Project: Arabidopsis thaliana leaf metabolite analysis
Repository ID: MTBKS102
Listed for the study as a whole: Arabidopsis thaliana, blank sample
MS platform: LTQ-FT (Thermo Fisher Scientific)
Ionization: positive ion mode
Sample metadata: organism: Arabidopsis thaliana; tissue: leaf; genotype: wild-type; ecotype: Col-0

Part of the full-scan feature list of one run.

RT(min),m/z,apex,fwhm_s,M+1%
21.95,1058.176,1.6e4,5,-
21.98,611.288,7.6e3,12,-
22.03,832.150,1.8e4,7,-
22.03,379.038,1.4e4,7,-
22.09,249.206,2.1e4,47,-
22.09,318.118,1.8e4,6,-
22.09,323.073,1.3e4,5,-
22.11,271.188,1.5e4,12,-
22.12,235.177,1.5e4,5,-
22.12,1102.647,7.0e3,5,-
22.15,308.003,1.1e4,5,-
22.23,236.184,2.2e4,9,-
22.29,309.999,3.9e4,7,31
22.30,377.041,1.6e4,11,-
22.36,1146.754,1.7e4,8,60
22.40,367.160,1.6e4,10,-
22.44,378.039,1.2e4,15,-
22.49,1139.653,1.9e4,17,-
22.49,236.184,1.4e4,12,-
22.50,380.032,3.2e4,12,-
22.50,609.264,9.0e3,23,-
22.50,311.001,8.7e3,10,-
22.50,1102.646,7.2e3,8,-
22.52,309.004,9.7e3,20,-
22.53,249.206,1.5e4,10,-
22.53,1118.665,5.6e3,5,-
22.58,1123.624,3.2e4,83,-
22.58,236.184,2.3e4,7,-
22.59,379.038,1.6e4,5,-
22.62,702.297,2.8e4,8,-
22.67,236.184,2.6e4,4,-
22.67,757.218,2.1e4,5,-
22.69,1125.631,7.2e3,6,-
22.69,236.178,5.1e3,6,-
22.70,309.999,4.1e4,6,-
22.72,376.031,6.8e3,7,-
22.75,249.206,1.7e4,8,-
22.75,1140.657,1.4e4,15,-
22.75,271.188,1.1e4,29,-
22.78,377.041,1.5e4,10,-
22.79,249.087,2.1e4,9,-
22.81,249.206,1.7e4,8,-
22.82,1147.760,1.2e4,12,-
22.90,1101.646,2.7e4,4,-
22.95,249.206,1.3e4,6,-
23.02,1101.643,1.1e4,14,-
23.05,236.184,2.7e4,13,-
23.05,271.188,9.6e3,9,-
23.07,377.041,1.6e4,6,-
23.08,249.206,1.9e4,8,-
23.10,1140.655,1.1e4,12,-
23.13,810.387,9.3e3,6,-
23.14,236.184,1.8e4,4,-
23.14,609.263,7.9e3,13,-
23.17,1102.645,7.8e3,9,-
23.20,1125.630,7.9e3,6,-
23.22,308.003,1.2e4,6,-
23.24,271.188,1.4e4,36,-
23.30,391.093,1.8e4,16,-
23.31,1034.947,3.9e4,10,-
23.33,1057.343,3.3e4,6,-
23.33,1343.350,2.1e4,14,-
23.33,378.039,1.8e4,9,-
23.33,471.050,1.7e4,18,-
23.33,207.058,1.6e4,6,-
23.33,1101.644,1.4e4,18,-
23.33,969.081,1.3e4,9,-
23.33,1118.671,8.7e3,9,-
23.34,839.155,3.1e4,8,-
23.34,449.068,2.7e4,8,-
23.34,914.156,2.2e4,10,-
23.34,1104.706,1.1e4,8,-
23.36,931.182,1.8e4,10,-
23.37,968.075,2.7e4,14,-
23.39,1417.191,1.4e4,7,-
23.39,369.105,1.0e4,12,-
23.40,483.121,2.2e4,15,-
23.40,379.038,2.0e4,15,-
23.42,1034.446,2.4e4,13,96
23.42,311.995,2.3e4,8,-
23.42,544.014,2.3e4,15,-
23.45,308.002,4.0e4,7,-
23.45,1103.703,4.0e4,26,-
23.52,236.184,2.6e4,12,-
23.52,249.206,2.1e4,13,-
23.60,311.001,1.2e4,9,-
23.60,810.386,9.2e3,7,-
23.63,376.042,1.4e4,14,-
23.69,311.995,2.7e4,5,-
23.69,236.184,2.7e4,6,-
23.71,249.206,2.1e4,7,-
23.77,1104.705,1.5e4,16,-
23.78,1102.646,9.0e3,5,-
23.81,431.115,2.9e4,8,-
23.81,249.206,2.1e4,9,-
23.81,235.177,1.8e4,8,-
23.81,307.995,5.8e3,8,-
23.83,308.002,3.6e4,6,-
23.83,760.196,1.4e4,6,-
23.83,609.263,9.0e3,11,-
23.84,433.113,3.6e4,7,-
23.87,380.032,3.7e4,5,-
23.87,311.995,2.8e4,5,-
23.94,556.239,3.1e4,6,-
23.94,1120.728,2.1e4,5,-
23.98,1146.753,1.8e4,23,-
24.06,376.042,1.6e4,22,-
24.06,609.263,1.1e4,7,-
24.06,810.386,1.0e4,27,83
24.07,1140.658,1.0e4,7,-
24.09,1101.642,1.0e4,38,-
24.12,249.207,1.1e4,6,-
24.15,1139.651,2.1e4,5,-
24.15,309.004,1.2e4,8,-
24.17,1126.688,3.0e4,177,-
24.17,1010.168,1.9e4,7,-
24.18,1009.498,1.9e4,7,-
24.23,1009.832,2.0e4,9,-
24.24,271.188,1.4e4,11,-
24.29,217.097,1.4e4,6,-
24.33,607.265,1.0e4,4,-
24.35,378.028,7.3e3,7,-
24.35,307.996,7.1e3,12,-
24.38,497.224,2.0e4,8,-
24.41,404.228,2.5e4,6,-
24.43,376.041,2.2e4,5,-
24.43,540.946,7.8e3,6,-
24.44,236.184,3.1e4,5,-
24.44,235.177,2.0e4,20,-
24.47,271.188,1.3e4,13,-
24.50,249.206,1.9e4,25,-
24.52,1102.647,1.1e4,9,-
24.52,610.294,1.1e4,16,-
24.53,705.237,3.0e4,7,-
24.53,1124.626,2.7e4,28,-
24.53,953.439,1.6e4,7,-
24.53,1118.668,6.6e3,7,-
24.56,235.182,2.4e4,5,-
24.56,700.295,8.6e3,7,-
24.65,249.206,1.6e4,3,-
24.67,898.369,2.0e4,6,-
24.70,810.447,9.6e3,7,-
24.71,236.184,3.1e4,14,-
24.71,308.003,1.2e4,28,-
24.78,249.206,2.6e4,7,-
24.79,409.110,2.9e4,9,-
24.79,404.155,2.0e4,7,-
24.79,795.231,1.8e4,7,-
24.81,609.265,8.5e3,6,-
24.84,611.287,1.1e4,13,-
24.85,271.188,1.1e4,17,-
24.88,540.612,1.7e4,6,-
24.88,378.039,1.3e4,8,-
24.90,1147.757,1.1e4,14,-
24.91,1102.648,7.8e3,8,-
24.91,307.996,5.5e3,4,-
24.96,575.174,1.3e4,6,-
24.97,570.218,1.5e4,5,-
25.00,488.196,2.7e4,10,-
25.02,609.264,8.8e3,10,-
25.02,818.412,7.8e3,8,-
25.04,271.188,1.3e4,17,-
25.05,492.148,2.3e4,8,-
25.05,956.351,2.2e4,5,-
25.07,308.113,2.1e4,9,-
25.08,380.032,3.7e4,6,-
25.08,404.155,3.5e4,8,-
25.08,249.206,1.9e4,14,-
25.10,409.111,1.4e4,6,-
25.17,810.386,7.1e3,6,-
25.19,404.228,3.8e4,8,-
25.19,1146.754,1.4e4,62,-
25.20,1159.960,2.4e4,11,-
25.20,471.154,1.6e4,9,-
25.20,1325.236,1.4e4,6,-
25.22,1160.084,2.6e4,17,-
25.22,953.428,1.7e4,9,-
25.22,1160.334,1.3e4,16,-
25.23,1160.211,2.1e4,22,-
25.26,1325.379,1.6e4,10,-
25.29,271.188,1.3e4,22,-
25.29,1140.654,1.1e4,12,-
25.36,1159.834,2.4e4,12,-
25.36,1325.522,1.9e4,20,-
25.36,311.001,1.2e4,11,-
25.36,378.028,7.6e3,10,-
25.36,1118.668,6.4e3,7,-
25.37,811.919,2.6e4,8,-
25.43,540.612,2.0e4,17,-
25.43,1120.729,1.7e4,96,-
25.43,309.004,1.4e4,13,-
25.43,378.042,6.6e3,7,-
25.45,611.160,2.5e4,6,-
25.45,1139.652,1.4e4,50,-
25.45,308.003,1.3e4,11,-
25.48,309.999,3.9e4,4,-
25.48,249.206,2.1e4,6,-
25.48,988.307,1.2e4,12,-
25.51,1344.353,2.2e4,15,-
25.52,570.218,1.5e4,7,-
25.54,236.184,2.9e4,19,-
25.54,311.995,2.7e4,10,-
25.54,378.039,1.3e4,14,-
25.57,1343.351,3.2e4,13,-
25.57,810.387,9.5e3,17,-
25.57,376.031,6.9e3,27,-
25.63,249.206,1.6e4,9,-
25.63,540.612,1.6e4,4,-
25.63,1104.702,8.7e3,6,-
25.74,236.184,2.3e4,4,-
25.74,810.387,1.0e4,18,-
25.74,307.996,6.0e3,11,-
25.80,249.206,1.8e4,7,-
25.81,236.184,2.7e4,5,-
25.83,953.442,1.8e4,8,-
25.83,311.001,8.1e3,7,-
25.83,1125.630,7.2e3,21,-
25.86,1101.644,8.3e3,14,-
25.89,610.294,8.1e3,6,-
25.89,810.890,6.0e3,5,-
25.95,307.996,7.3e3,6,-
26.00,609.294,1.5e4,14,-
26.00,441.100,1.1e4,6,-
26.00,818.413,8.2e3,6,-
26.01,570.218,1.4e4,6,-
26.07,714.187,2.0e4,14,-
26.07,271.188,1.2e4,39,-
26.09,380.032,3.2e4,70,-
26.09,811.919,2.3e4,5,-
26.11,953.435,1.7e4,5,-
26.12,236.185,6.2e3,8,-
26.14,609.264,8.8e3,34,-
26.15,331.129,2.5e4,8,-
26.20,249.206,2.0e4,24,-
26.20,310.000,1.6e4,13,-
26.21,377.041,1.9e4,6,-
26.21,1139.651,1.7e4,15,-
26.23,953.081,2.7e4,12,-
26.24,505.181,1.8e4,7,-
26.26,952.881,1.6e4,14,-
26.26,794.402,1.4e4,6,-
26.26,1191.100,1.4e4,7,-
26.26,1191.349,1.3e4,11,90
26.27,953.683,2.0e4,12,-
26.27,953.418,1.5e4,8,-
26.27,378.039,1.3e4,17,-
26.29,862.909,7.3e3,7,-
26.33,953.482,2.5e4,16,-
26.33,507.161,1.2e4,4,-
26.38,1101.643,7.2e3,6,111
26.47,236.184,2.4e4,8,-
26.47,378.039,1.2e4,11,-
26.49,1049.451,2.4e4,8,136
26.50,1012.125,2.9e4,9,-
26.52,501.061,3.0e4,11,-
26.53,479.079,2.6e4,6,-
26.53,237.069,2.2e4,7,-
26.53,421.104,1.8e4,8,-
26.55,1013.128,1.5e4,6,-
26.55,249.207,5.9e3,5,-
26.56,1050.452,2.2e4,8,-
26.56,517.025,1.4e4,9,-
26.56,1101.643,8.5e3,9,-
26.61,249.206,1.9e4,21,-
26.64,271.188,1.7e4,15,-
26.64,376.031,9.1e3,17,-
26.65,311.995,2.3e4,37,-
26.68,308.002,4.2e4,6,-
26.68,810.887,7.6e3,6,-
26.70,956.085,2.6e4,16,-
26.72,381.176,2.3e4,10,-
26.73,507.161,1.4e4,7,-
26.73,1146.753,1.1e4,22,-
26.73,1118.669,1.1e4,7,-
26.75,956.285,1.8e4,6,-
26.76,236.184,2.3e4,17,-
26.82,806.240,2.4e4,9,-
26.82,811.919,2.1e4,9,-
26.82,953.431,1.3e4,8,-
26.82,1125.629,8.6e3,9,-
26.85,249.206,2.0e4,14,-
26.85,611.288,1.2e4,9,-
26.85,609.263,7.3e3,10,-
26.88,806.575,3.4e4,11,-
26.88,249.207,1.3e4,10,-
26.90,806.073,1.6e4,8,160
26.90,1208.861,1.5e4,9,-
26.93,967.890,3.4e4,15,-
26.93,1209.110,2.4e4,7,-
26.93,810.387,8.2e3,8,-
26.94,1209.361,2.1e4,13,-
26.94,714.188,8.8e3,15,-
26.96,968.091,2.5e4,17,-
26.96,967.086,1.4e4,13,-
26.98,806.743,2.8e4,5,-
26.99,537.208,1.2e4,6,-
27.02,380.032,3.3e4,11,-
27.05,311.001,1.1e4,13,-
27.08,249.207,1.9e4,7,-
27.11,609.264,9.9e3,36,-
27.11,810.388,9.0e3,9,-
27.14,617.148,3.9e4,5,-
27.14,236.184,3.4e4,16,-
27.17,308.001,3.4e4,5,-
27.22,379.038,2.0e4,32,-
27.23,981.697,1.9e4,4,-
27.28,249.206,2.0e4,39,-
27.30,818.413,7.9e3,6,-
27.33,1127.692,6.8e3,4,-
27.37,345.116,3.7e4,9,-
27.39,683.206,1.8e4,4,-
27.39,418.080,1.2e4,6,-
27.39,309.004,1.2e4,18,-
27.40,1101.644,6.9e3,9,-
27.45,595.165,3.4e4,7,-
27.48,625.176,2.8e4,6,-
27.48,970.493,1.7e4,11,-
27.48,1139.652,1.5e4,32,-
27.49,970.089,1.5e4,10,-
27.49,808.577,1.2e4,8,-
27.57,311.995,2.7e4,19,-
27.57,611.287,1.1e4,19,-
27.58,811.919,2.0e4,6,-
27.58,477.187,1.9e4,7,-
27.58,1140.659,1.1e4,8,-
27.58,1125.624,1.1e4,7,-
27.60,378.039,1.3e4,23,-
27.62,970.291,2.1e4,18,-
27.65,810.388,1.1e4,14,-
27.66,507.161,1.7e4,7,-
27.66,540.612,1.7e4,15,-
27.72,249.206,2.3e4,6,-
27.74,799.340,1.3e4,4,-
27.77,309.004,9.6e3,4,-
27.80,714.187,3.3e4,11,44
27.80,540.244,2.2e4,8,-
27.84,609.263,1.0e4,24,-
27.86,309.993,7.8e3,10,-
27.98,810.887,8.2e3,26,-
28.01,889.451,1.4e4,10,-
28.03,236.184,3.1e4,38,-
28.04,880.360,2.1e4,7,-
28.06,1066.941,1.8e4,7,-
28.09,249.206,2.1e4,8,-
28.10,611.161,2.1e4,8,-
28.12,1067.144,2.2e4,4,-
28.12,889.284,1.3e4,16,-
28.12,308.003,1.2e4,6,-
28.12,811.438,9.4e3,8,-
28.13,1139.653,1.3e4,16,-
28.15,311.995,2.1e4,9,-
28.20,271.188,1.3e4,67,-
28.23,378.039,1.6e4,5,-
28.24,376.031,8.0e3,34,-
28.26,308.003,1.3e4,8,-
28.26,1125.630,7.7e3,8,-
28.29,1101.643,6.4e3,6,-
28.30,774.245,2.1e4,10,-
28.36,1146.753,1.2e4,16,-
28.41,953.445,1.6e4,7,-
28.41,1120.729,1.6e4,31,-
28.41,741.224,1.4e4,6,-
28.41,376.031,8.2e3,5,-
28.49,311.995,1.9e4,9,-
28.49,1139.653,1.6e4,11,-
28.50,377.041,1.8e4,16,-
28.50,609.264,8.1e3,6,-
28.50,1102.738,6.2e3,6,-
28.52,609.290,1.7e4,6,-
28.52,811.919,1.6e4,6,-
28.52,714.187,1.6e4,10,-
28.56,249.206,2.3e4,43,-
28.59,311.001,1.7e4,4,-
28.59,607.264,1.1e4,8,-
28.59,1146.755,7.2e3,6,-
28.64,540.946,9.4e3,15,-
28.68,235.178,1.8e4,16,-
28.70,609.262,9.0e3,10,-
28.70,810.386,8.0e3,16,-
28.75,347.168,3.0e4,6,-
28.78,342.212,1.9e4,7,-
28.78,310.000,1.4e4,13,-
28.78,378.028,5.2e3,6,-
28.79,271.188,1.1e4,10,-
28.85,953.428,2.1e4,7,-
28.90,760.229,2.4e4,5,-
28.90,378.029,7.2e3,5,-
28.97,1125.633,6.6e3,6,-
28.99,309.004,8.1e3,7,-
29.02,271.188,1.3e4,18,-
29.05,236.184,3.0e4,20,-
29.05,953.431,1.8e4,14,-
29.05,607.265,1.1e4,9,-
29.05,378.028,8.8e3,7,-
29.05,376.031,7.9e3,12,-
29.07,609.264,7.2e3,7,-
29.08,540.612,1.4e4,17,-
29.08,783.308,1.2e4,5,-
29.08,1140.656,1.1e4,6,-
29.10,1146.754,1.2e4,8,-
